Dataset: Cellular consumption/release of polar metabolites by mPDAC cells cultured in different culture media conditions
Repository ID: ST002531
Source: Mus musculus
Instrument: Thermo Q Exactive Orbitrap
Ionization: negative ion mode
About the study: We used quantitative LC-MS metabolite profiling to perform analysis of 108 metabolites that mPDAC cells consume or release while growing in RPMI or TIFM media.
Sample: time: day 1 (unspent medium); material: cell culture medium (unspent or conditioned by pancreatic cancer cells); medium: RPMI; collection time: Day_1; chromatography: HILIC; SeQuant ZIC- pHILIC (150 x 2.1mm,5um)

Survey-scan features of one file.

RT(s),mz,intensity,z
747,98.968,2.9e5,-
749,94.981,7.8e6,-
749,232.926,5.7e5,-
749,235.955,2.3e5,-
749,76.971,2.2e5,-
751,154.949,2.6e5,-
752,100.986,4.6e5,-
752,173.959,3.7e5,-
752,262.955,3.6e5,-
752,174.956,2.6e5,-
753,172.959,3.9e6,-
753,104.000,6.7e5,-
753,88.989,6.0e5,1
755,96.961,6.9e5,-
755,96.978,2.2e5,-
757,94.981,7.6e6,-
757,352.112,2.3e5,-
759,96.961,5.4e6,-
760,98.957,3.6e5,-
761,270.927,6.0e6,-
761,348.905,1.3e6,1
761,271.927,6.6e5,1
761,272.924,6.3e5,-
761,216.983,2.2e5,-
763,96.961,9.7e6,-
763,174.939,2.3e6,-
763,252.917,1.4e6,-
763,330.895,2.4e5,-
764,194.929,6.0e6,-
764,196.925,4.9e5,-
764,216.911,2.6e5,-
766,179.031,5.5e5,-
768,94.981,8.4e6,-
768,301.016,1.0e6,-
768,378.994,8.4e5,1
768,197.038,5.5e5,-
768,294.996,3.2e5,1
768,98.968,3.1e5,-
768,372.974,2.8e5,1
769,196.038,1.2e6,-
769,128.036,6.6e5,-
769,300.020,2.5e5,-
770,197.041,2.7e7,1
770,191.021,9.4e6,1
770,116.026,5.1e5,-
774,212.060,4.2e6,-
774,76.971,2.2e5,-
775,94.981,9.5e6,-
778,84.010,2.1e6,-
781,131.083,6.0e5,1
781,76.971,2.8e5,-
781,305.050,2.4e5,-
782,95.981,4.1e5,-
782,136.100,3.8e5,-
786,172.959,7.5e6,-
787,98.968,2.9e5,-
788,94.981,9.8e6,-
788,128.036,5.1e5,-
789,84.010,1.9e6,-
795,94.981,1.0e7,1
795,96.970,1.2e6,-
795,100.986,4.6e5,-
795,95.981,4.4e5,-
803,104.000,5.9e5,-
805,100.986,4.5e5,-
805,210.933,2.8e5,-
812,95.981,4.0e5,-
814,104.000,5.3e5,-
814,134.037,3.8e5,-
815,179.031,3.7e5,-
815,76.971,2.7e5,-
823,94.981,1.0e7,-
823,208.936,6.7e5,-
826,100.986,4.8e5,-
827,95.981,4.3e5,-
828,94.981,1.0e7,1
831,76.971,3.2e5,-
837,76.971,3.0e5,-
838,94.981,1.1e7,-
838,95.981,5.0e5,-
839,100.986,4.6e5,-
839,96.978,3.2e5,-
840,232.926,1.4e6,-
840,235.955,5.6e5,-
841,172.959,9.5e6,-
843,84.010,1.8e6,-
843,104.000,5.2e5,-
843,319.066,4.1e5,1
844,145.099,2.0e6,-
849,94.981,1.1e7,-
852,95.981,5.1e5,-
857,94.981,1.1e7,-
858,84.010,1.6e6,-
859,310.904,4.5e5,-
859,76.971,3.2e5,-
861,100.986,4.8e5,-
861,272.885,2.8e5,-
867,172.959,9.5e6,-
867,173.106,5.3e6,-
867,96.978,3.5e5,-
874,84.010,1.7e6,-
875,95.981,4.9e5,-
879,173.106,1.6e7,1
879,179.126,2.5e6,-
879,131.083,1.0e6,1
879,195.088,3.4e5,-
879,347.219,3.4e5,1
879,521.331,2.2e5,1
884,94.981,1.1e7,1
887,76.971,3.1e5,-
889,116.929,8.3e5,-
889,100.986,4.9e5,-
893,94.981,1.1e7,-
893,95.981,4.9e5,-
898,84.010,1.5e6,-
899,104.000,4.2e5,-
901,100.986,4.8e5,-
901,76.971,3.1e5,-
904,100.986,4.6e5,-
905,94.981,1.0e7,1
909,95.981,4.6e5,-
909,76.971,3.3e5,-
915,84.010,1.3e6,-
920,117.930,2.5e5,1
920,273.885,2.5e5,-
921,116.929,2.5e6,-
921,272.885,1.2e6,-
921,195.907,9.8e5,1
921,95.981,4.6e5,-
921,350.863,2.1e5,1
923,194.907,6.5e6,-
923,104.000,4.0e5,1
923,192.913,2.9e5,-
923,196.905,2.7e5,-
929,76.971,2.8e5,-
930,172.959,5.8e6,-
934,100.986,5.0e5,-
938,94.981,1.1e7,-
938,76.971,2.8e5,-
941,172.959,5.6e6,1
942,76.971,3.2e5,-
947,104.000,3.5e5,-
960,94.984,2.2e5,-
964,100.986,4.9e5,-
974,76.971,2.7e5,-
975,172.959,5.6e6,1
977,94.981,1.1e7,-
980,76.971,3.0e5,-
985,94.981,1.1e7,-
986,84.010,1.3e6,-
